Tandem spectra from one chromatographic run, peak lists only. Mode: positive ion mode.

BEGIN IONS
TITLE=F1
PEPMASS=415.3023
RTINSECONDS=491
415.3016 100
132.1017 17
309.2786 17
413.1913 14
142.9390 5
END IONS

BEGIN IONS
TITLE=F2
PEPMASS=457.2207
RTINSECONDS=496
457.2208 100
142.9390 13
377.2640 5
378.2667 2
144.9307 1
337.2654 1
397.1739 1
415.1694 1
433.1944 1
455.3211 1
END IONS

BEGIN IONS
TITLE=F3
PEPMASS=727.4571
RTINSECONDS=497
727.4574 100
END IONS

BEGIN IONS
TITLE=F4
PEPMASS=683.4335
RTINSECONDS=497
683.4318 100
597.3273 2
END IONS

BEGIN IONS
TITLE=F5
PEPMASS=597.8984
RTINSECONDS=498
595.3807 100
596.3867 54
144.0788 6
333.1857 6
377.2138 5
289.1657 5
177.1164 5
END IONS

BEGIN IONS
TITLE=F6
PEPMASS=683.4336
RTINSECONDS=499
683.4337 100
END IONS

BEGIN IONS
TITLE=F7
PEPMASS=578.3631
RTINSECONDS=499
578.3625 100
576.4130 8
333.1899 5
575.4074 4
575.3488 4
576.3582 4
575.8682 4
177.1108 4
144.0750 3
166.0937 3
END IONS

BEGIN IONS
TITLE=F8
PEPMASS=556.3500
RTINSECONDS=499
556.3491 100
144.0782 11
553.8423 6
333.1893 4
377.2134 4
133.0869 4
166.0897 4
553.3506 4
375.1943 2
554.3430 2
221.1390 2
421.2401 2
END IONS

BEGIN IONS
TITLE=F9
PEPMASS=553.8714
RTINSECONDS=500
551.3553 100
552.3594 37
144.0782 10
333.1859 9
377.2148 8
177.1125 7
133.0859 6
221.1395 5
188.1000 4
117.0917 4
155.0648 4
199.0923 3
END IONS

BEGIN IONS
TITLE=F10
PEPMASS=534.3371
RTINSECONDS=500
534.3374 100
133.0854 5
531.8284 3
532.3729 3
144.0766 3
221.1361 3
375.2098 2
531.3350 2
177.1100 2
531.3928 2
333.1846 2
532.3397 2
166.0903 2
188.1088 2
289.1591 2
377.2164 1
331.1748 1
495.2209 1
399.2606 1
END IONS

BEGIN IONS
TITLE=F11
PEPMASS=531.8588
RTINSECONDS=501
177.1130 100
133.0870 91
333.1900 43
289.1614 40
144.0776 39
291.2260 30
166.0902 29
102.0638 22
419.2207 22
429.2848 20
377.2142 19
END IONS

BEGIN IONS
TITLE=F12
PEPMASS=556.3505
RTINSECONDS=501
556.3494 100
553.3678 10
133.0857 8
554.3580 6
333.1858 4
END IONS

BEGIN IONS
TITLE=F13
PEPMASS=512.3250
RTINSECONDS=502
512.3246 100
133.0866 3
333.1905 3
377.2118 3
177.1118 3
509.3171 3
144.0773 3
166.0907 3
289.1594 2
509.8205 2
399.2644 1
334.1917 1
479.2574 1
188.1040 1
435.2336 1
221.1424 1
287.1590 1
507.2724 1
178.1154 1
END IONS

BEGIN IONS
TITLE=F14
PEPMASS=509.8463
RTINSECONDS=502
507.3294 100
508.3323 40
144.0764 9
377.2116 8
333.1883 7
133.0861 7
177.1120 7
166.0894 5
419.2209 5
289.1607 5
221.1364 4
243.1232 4
463.2639 4
155.0665 3
189.0448 3
397.1767 3
421.2199 3
433.1924 3
379.1568 3
199.0893 3
334.1859 2
188.1066 2
200.1018 2
END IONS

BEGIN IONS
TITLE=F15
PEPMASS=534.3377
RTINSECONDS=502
534.3349 100
532.3831 9
531.3860 9
177.1122 8
144.0771 8
133.0858 7
333.1916 6
221.1361 5
END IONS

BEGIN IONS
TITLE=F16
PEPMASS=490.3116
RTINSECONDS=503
490.3110 100
177.1112 5
133.0862 4
487.3055 4
144.0768 4
487.8041 3
333.1892 3
289.1599 2
487.3574 2
377.2148 2
221.1360 2
419.2229 2
188.1040 1
465.2877 1
437.2394 1
385.2536 1
331.1721 1
262.1269 1
166.0904 1
481.2677 1
488.3617 1
END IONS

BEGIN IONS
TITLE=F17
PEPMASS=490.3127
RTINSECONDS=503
490.3110 100
487.3050 5
487.8081 4
333.1883 3
133.0869 3
487.3588 3
177.1124 3
488.3576 3
221.1395 3
377.2137 3
481.2683 2
166.0894 2
144.0783 2
465.2952 1
375.1955 1
289.1626 1
479.2464 1
378.2180 1
391.2006 1
217.1006 1
251.0768 1
134.0903 1
131.0683 1
END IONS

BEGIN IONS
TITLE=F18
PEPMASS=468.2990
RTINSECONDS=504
468.2973 100
177.1129 4
133.0847 4
465.7924 3
465.2955 2
221.1383 2
144.0754 2
289.1611 2
333.1919 2
334.1891 2
166.0873 2
377.2154 1
466.3017 1
332.1800 1
277.0928 1
385.2609 1
178.1171 1
399.2671 1
251.0755 1
463.2479 1
END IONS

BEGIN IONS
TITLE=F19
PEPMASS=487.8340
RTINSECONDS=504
177.1119 100
133.0867 41
333.1908 36
377.2158 35
144.0759 33
421.2357 31
221.1353 29
289.1618 27
290.1669 20
334.1896 19
485.3514 19
419.2209 19
166.0877 18
420.2231 17
429.2852 16
481.2621 15
189.0464 15
END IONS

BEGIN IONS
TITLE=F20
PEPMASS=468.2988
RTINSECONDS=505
468.2984 100
465.2940 6
177.1133 4
465.7895 3
377.2150 3
333.1914 3
133.0871 3
466.2968 3
289.1661 3
144.0757 2
233.0701 2
399.2620 2
419.2269 2
383.1762 1
437.2391 1
166.0909 1
443.2674 1
221.1414 1
END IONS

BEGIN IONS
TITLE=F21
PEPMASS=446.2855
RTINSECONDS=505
446.2849 100
443.7755 5
177.1121 5
333.1852 3
377.2086 3
443.2783 3
289.1603 3
443.3333 3
282.2782 2
133.0867 2
444.3315 2
444.2839 2
221.1419 2
419.2195 1
444.7685 1
375.1931 1
283.2630 1
207.0536 1
END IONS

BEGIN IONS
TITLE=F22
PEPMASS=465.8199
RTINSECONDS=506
463.3026 100
464.3062 60
133.0857 5
333.1898 4
127.0364 3
377.2068 3
171.0598 3
337.1597 3
166.0871 2
199.0926 2
188.0695 2
177.1147 2
221.1392 2
443.2980 2
156.0775 2
419.2209 2
287.1442 2
233.0684 2
END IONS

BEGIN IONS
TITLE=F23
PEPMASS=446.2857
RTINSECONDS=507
446.2845 100
444.3339 8
133.0873 7
177.1090 5
289.1607 5
443.7764 5
443.3322 4
144.0798 4
283.2613 4
333.1885 4
189.0426 4
233.0688 3
443.2719 2
END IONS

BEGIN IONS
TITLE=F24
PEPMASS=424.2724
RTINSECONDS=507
424.2715 100
421.7653 23
324.3239 23
422.2680 13
309.2808 11
421.2682 9
233.0697 8
133.0843 6
383.1790 6
385.1802 4
145.0176 4
399.7522 4
END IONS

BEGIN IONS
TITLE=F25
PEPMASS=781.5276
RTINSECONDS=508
781.5276 100
781.4122 1
780.8437 1
END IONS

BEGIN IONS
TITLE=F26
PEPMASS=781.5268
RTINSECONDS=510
781.5261 100
END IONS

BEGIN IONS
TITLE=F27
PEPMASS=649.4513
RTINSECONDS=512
649.4523 100
END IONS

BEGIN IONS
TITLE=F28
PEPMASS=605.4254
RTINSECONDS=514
605.4254 100
END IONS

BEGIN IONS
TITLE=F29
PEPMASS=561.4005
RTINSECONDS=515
561.4008 100
END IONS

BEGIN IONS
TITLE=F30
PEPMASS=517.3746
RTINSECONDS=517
517.3757 100
END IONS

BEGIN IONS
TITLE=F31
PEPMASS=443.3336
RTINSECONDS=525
443.3337 100
309.2787 71
310.2810 23
174.0903 4
311.2906 3
323.2969 3
END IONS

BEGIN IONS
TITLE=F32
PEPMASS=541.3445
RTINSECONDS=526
541.3439 100
283.2627 95
215.1268 70
284.2671 21
216.1315 10
133.0849 6
177.1136 6
144.0766 5
538.3292 5
377.2054 5
END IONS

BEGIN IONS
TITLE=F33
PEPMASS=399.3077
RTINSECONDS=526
399.3080 100
309.2769 13
341.3089 4
297.2803 4
397.2973 4
END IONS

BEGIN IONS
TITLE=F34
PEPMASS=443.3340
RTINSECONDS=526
443.3322 100
309.2784 54
310.2830 16
323.2963 5
324.3276 5
147.1173 4
END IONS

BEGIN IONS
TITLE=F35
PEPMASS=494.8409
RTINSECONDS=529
133.0841 100
177.1135 85
377.2185 81
333.1868 80
144.0785 78
289.1686 68
419.2283 49
331.1823 43
221.1351 42
399.2743 42
END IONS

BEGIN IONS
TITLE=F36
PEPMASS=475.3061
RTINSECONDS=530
475.3052 100
473.3443 90
472.2436 8
311.2944 5
333.1858 5
177.1101 4
472.2979 4
133.0867 4
377.2184 4
144.0787 4
473.2299 3
472.8012 3
END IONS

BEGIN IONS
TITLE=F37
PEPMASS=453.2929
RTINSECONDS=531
453.2902 100
370.3015 18
369.2951 16
144.0797 8
371.2994 7
377.2138 7
450.2905 7
277.0893 6
333.1964 6
450.7906 5
END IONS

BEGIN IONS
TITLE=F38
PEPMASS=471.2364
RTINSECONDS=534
471.2364 100
142.9388 17
391.2734 4
END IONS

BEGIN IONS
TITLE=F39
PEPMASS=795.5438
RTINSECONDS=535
795.5426 100
END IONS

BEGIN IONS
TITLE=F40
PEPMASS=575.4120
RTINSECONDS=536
575.4108 100
END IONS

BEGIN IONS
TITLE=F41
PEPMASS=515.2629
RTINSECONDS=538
515.2621 100
142.9396 15
435.3091 6
133.0888 5
END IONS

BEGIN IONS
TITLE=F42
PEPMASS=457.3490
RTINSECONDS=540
457.3486 100
455.3335 11
337.3082 7
311.2943 6
339.3303 6
340.3252 5
400.3751 5
END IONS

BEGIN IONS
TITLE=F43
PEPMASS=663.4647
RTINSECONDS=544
663.4644 100
661.4127 22
END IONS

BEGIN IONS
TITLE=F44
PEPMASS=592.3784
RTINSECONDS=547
592.3786 100
144.0773 6
177.1092 5
133.0857 4
589.8699 4
590.3947 4
589.3942 4
375.2049 3
166.0891 3
377.2210 3
END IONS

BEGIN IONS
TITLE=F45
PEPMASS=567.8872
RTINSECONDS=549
133.0863 100
177.1127 64
333.1865 56
166.0871 53
144.0778 41
178.1194 25
377.2104 25
102.0664 24
155.0988 23
435.2170 23
457.3066 23
331.1728 21
END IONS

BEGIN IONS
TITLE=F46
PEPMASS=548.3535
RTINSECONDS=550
548.3532 100
144.0766 6
133.0847 5
377.2185 4
166.0890 3
333.1918 3
177.1135 3
507.2792 3
546.4095 2
221.1370 2
421.2420 2
545.8447 2
545.3569 2
122.0639 2
END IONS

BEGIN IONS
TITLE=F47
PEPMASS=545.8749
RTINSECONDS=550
133.0860 100
177.1119 98
144.0761 51
333.1916 48
166.0913 42
377.2165 36
289.1608 25
232.1257 23
413.2942 23
188.1063 22
283.1754 21
331.1785 20
284.2691 19
END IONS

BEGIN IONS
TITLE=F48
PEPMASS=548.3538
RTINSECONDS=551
548.3525 100
133.0855 7
546.4024 5
144.0771 5
END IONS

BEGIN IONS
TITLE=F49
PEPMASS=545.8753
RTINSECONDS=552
133.0859 100
177.1126 91
283.2628 70
312.2919 67
377.2198 58
221.1373 51
166.0850 44
284.2617 42
END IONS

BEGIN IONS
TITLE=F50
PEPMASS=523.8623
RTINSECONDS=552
133.0864 100
144.0797 65
333.1869 45
283.2633 41
199.1348 36
289.1639 33
377.2199 29
221.1362 24
166.0907 23
375.2033 21
265.1619 18
385.2552 17
177.1120 16
419.2240 15
188.1023 15
END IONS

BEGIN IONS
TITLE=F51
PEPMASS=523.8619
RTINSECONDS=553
283.2638 100
133.0859 50
199.1343 48
166.0884 39
177.1131 39
377.2142 20
196.1354 18
333.1761 18
END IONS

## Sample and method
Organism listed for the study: Homo sapiens
Acquired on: maXis
Health: no asthma
Material: child mattress dust
Study: Mattress Dust
